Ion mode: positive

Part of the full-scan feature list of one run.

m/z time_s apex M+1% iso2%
143.966 568 1.6e1 - -
159.976 568 1.5e1 - -
113.022 568 1.0e1 - -
387.198 568 6.1e0 - -
100.515 569 2.1e1 - -
114.971 569 7.3e0 - -
124.961 569 6.1e0 - -
126.960 569 4.1e0 - -
100.013 570 5.0e0 - -
101.514 570 6.9e0 - -
130.971 572 3.9e1 - -
185.991 572 1.1e1 - -
101.073 572 7.1e0 - -
241.894 572 2.1e1 - -
100.019 572 4.1e0 - -
128.958 573 4.3e1 - -
114.019 573 4.7e0 - -
223.983 573 5.1e0 - -
117.938 574 4.1e0 - -
180.993 574 4.1e0 - -
121.121 574 3.0e0 - -
145.965 575 6.1e0 - -
171.996 575 1.1e1 - -
137.995 575 8.1e0 - -
110.520 575 4.1e0 - -
145.926 576 7.1e0 - -
117.959 576 6.1e0 - -
130.976 577 2.9e1 - -
102.037 577 6.1e0 - -
112.966 577 1.3e1 - -
139.993 578 2.5e1 - -
143.971 578 1.4e1 - -
111.523 578 1.6e1 - -
115.969 579 2.2e1 - -
185.988 579 1.4e1 - -
113.022 579 1.1e1 - -
101.009 580 4.1e0 - -
148.978 580 4.1e0 - -
143.967 580 2.0e1 - -
165.982 581 6.1e0 - -
